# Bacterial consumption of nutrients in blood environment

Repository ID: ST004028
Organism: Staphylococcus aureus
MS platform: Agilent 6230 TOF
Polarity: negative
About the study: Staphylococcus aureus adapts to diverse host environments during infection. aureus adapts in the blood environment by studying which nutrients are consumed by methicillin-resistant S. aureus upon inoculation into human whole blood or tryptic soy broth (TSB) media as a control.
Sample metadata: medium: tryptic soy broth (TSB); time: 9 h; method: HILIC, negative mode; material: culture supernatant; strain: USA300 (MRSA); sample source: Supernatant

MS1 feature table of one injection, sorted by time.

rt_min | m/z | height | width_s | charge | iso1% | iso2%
5.30 | 428.114 | 8.0e3 | 11 | - | - | -
5.30 | 840.333 | 7.4e3 | 11 | - | - | -
5.30 | 240.927 | 6.5e3 | 7 | - | - | -
5.30 | 829.939 | 6.3e3 | 4 | - | - | -
5.30 | 897.926 | 6.1e3 | 4 | - | - | -
5.30 | 828.899 | 6.0e3 | 6 | - | - | -
5.30 | 584.066 | 5.8e3 | 6 | - | - | -
5.30 | 496.101 | 5.6e3 | 8 | - | - | -
5.30 | 964.874 | 5.4e3 | 7 | - | - | -
5.32 | 633.323 | 1.8e4 | 7 | 1 | 39 | -
5.32 | 701.311 | 1.1e4 | 7 | 1 | 40 | -
5.32 | 360.125 | 8.7e3 | 12 | - | - | -
5.32 | 670.228 | 7.2e3 | 12 | - | - | -
5.32 | 516.079 | 7.1e3 | 7 | - | - | -
5.32 | 602.241 | 6.7e3 | 13 | - | - | -
5.32 | 534.253 | 5.8e3 | 13 | - | - | -
5.32 | 738.215 | 5.7e3 | 10 | - | - | -
5.32 | 1168.836 | 5.3e3 | 7 | - | - | -
5.34 | 657.887 | 1.6e4 | 73 | - | - | -
5.34 | 278.077 | 5.9e3 | 5 | - | - | -
5.34 | 210.087 | 5.7e3 | 9 | - | - | -
5.35 | 758.865 | 2.8e4 | 48 | - | - | -
5.35 | 861.348 | 8.0e3 | 29 | - | - | -
5.35 | 1065.310 | 7.5e3 | 18 | - | - | -
5.35 | 1019.483 | 5.3e3 | 12 | - | - | -
5.37 | 1098.803 | 1.7e4 | 17 | 1 | 26 | -
5.37 | 1166.790 | 1.5e4 | 14 | - | - | -
5.37 | 963.329 | 8.6e3 | 23 | 2 | 67 | -
5.37 | 759.367 | 8.5e3 | 49 | 2 | 50 | -
5.37 | 1099.304 | 6.9e3 | 16 | - | - | -
5.37 | 1167.292 | 6.9e3 | 15 | - | - | -
5.37 | 1042.145 | 5.7e3 | 10 | - | - | -
5.39 | 793.862 | 1.4e4 | 55 | - | - | -
5.40 | 997.323 | 7.7e3 | 27 | - | - | -
5.42 | 923.821 | 6.1e3 | 10 | - | - | -
5.42 | 855.836 | 6.0e3 | 12 | 1 | 49 | -
5.42 | 1127.789 | 5.9e3 | 11 | - | - | -
5.44 | 753.852 | 7.0e3 | 13 | - | - | -
5.44 | 957.816 | 6.8e3 | 10 | - | - | -
5.44 | 1025.807 | 6.4e3 | 13 | - | - | -
5.45 | 753.130 | 6.2e3 | 11 | 1 | 34 | -
5.47 | 617.154 | 2.3e4 | 13 | 1 | 24 | -
5.47 | 685.141 | 9.8e3 | 12 | 1 | 27 | -
5.47 | 719.859 | 8.5e3 | 12 | 1 | 37 | -
5.50 | 312.118 | 2.2e4 | 24 | 1 | 20 | -
5.50 | 380.105 | 1.9e4 | 14 | 1 | 20 | -
5.50 | 787.850 | 6.2e3 | 22 | 2 | 50 | -
5.50 | 991.812 | 6.1e3 | 14 | - | - | -
5.52 | 244.129 | 2.9e4 | 15 | 1 | 16 | -
5.55 | 719.870 | 7.0e3 | 10 | - | - | -
5.55 | 1059.806 | 5.6e3 | 17 | - | - | -
5.57 | 1195.320 | 6.4e3 | 15 | - | - | -
5.57 | 726.878 | 5.4e3 | 40 | - | - | -
5.59 | 991.358 | 8.9e3 | 11 | - | - | -
5.59 | 148.060 | 7.9e3 | 12 | - | - | -
5.59 | 1127.333 | 7.8e3 | 14 | - | - | -
5.59 | 253.080 | 5.5e3 | 13 | - | - | -
5.60 | 923.370 | 8.9e3 | 12 | - | - | -
5.60 | 509.982 | 8.6e3 | 11 | - | - | -
5.60 | 1053.880 | 7.9e3 | 11 | - | - | -
5.60 | 1093.340 | 7.0e3 | 14 | - | - | -
5.60 | 308.915 | 6.8e3 | 20 | - | - | -
5.60 | 515.179 | 6.0e3 | 15 | - | - | -
5.60 | 991.833 | 5.7e3 | 6 | - | - | -
5.60 | 1127.816 | 5.3e3 | 8 | - | - | -
5.62 | 295.140 | 2.9e4 | 12 | 1 | 21 | -
5.62 | 374.005 | 1.5e4 | 10 | - | - | -
5.62 | 781.930 | 1.4e4 | 11 | - | - | -
5.62 | 441.992 | 1.2e4 | 10 | - | - | -
5.62 | 849.917 | 1.2e4 | 11 | - | - | -
5.62 | 577.967 | 1.1e4 | 11 | - | - | -
5.62 | 957.365 | 9.8e3 | 13 | - | - | -
5.62 | 753.401 | 9.8e3 | 11 | - | - | -
5.62 | 821.390 | 9.4e3 | 11 | - | - | -
5.62 | 917.904 | 9.3e3 | 11 | - | - | -
5.62 | 855.384 | 9.2e3 | 12 | - | - | -
5.62 | 1161.325 | 8.3e3 | 14 | - | - | -
5.62 | 1059.346 | 8.2e3 | 13 | - | - | -
5.62 | 1025.351 | 8.1e3 | 15 | - | - | -
5.62 | 295.087 | 7.8e3 | 6 | - | - | -
5.62 | 658.890 | 5.6e3 | 76 | - | - | -
5.62 | 431.064 | 5.4e3 | 8 | - | - | -
5.64 | 238.028 | 3.9e4 | 11 | 1 | 11 | -
5.64 | 102.055 | 1.9e4 | 12 | - | - | -
5.64 | 238.930 | 1.7e4 | 16 | - | - | -
5.64 | 306.918 | 1.7e4 | 20 | - | - | -
5.64 | 713.942 | 1.3e4 | 10 | 1 | 29 | -
5.64 | 581.525 | 1.3e4 | 12 | 1 | 41 | -
5.64 | 645.954 | 1.1e4 | 11 | - | - | -
5.64 | 889.376 | 1.0e4 | 11 | - | - | -
5.64 | 787.395 | 9.8e3 | 13 | - | - | -
5.64 | 220.071 | 9.6e3 | 13 | - | - | -
5.64 | 985.892 | 8.9e3 | 11 | - | - | -
5.64 | 211.082 | 7.5e3 | 14 | - | - | -
5.64 | 1121.867 | 7.4e3 | 10 | - | - | -
5.64 | 719.407 | 7.3e3 | 13 | - | - | -
5.64 | 447.190 | 7.1e3 | 11 | 1 | 42 | -
5.64 | 462.111 | 6.6e3 | 23 | - | - | -
5.65 | 201.980 | 2.1e4 | 11 | - | - | -
5.65 | 306.017 | 1.8e4 | 11 | - | - | -
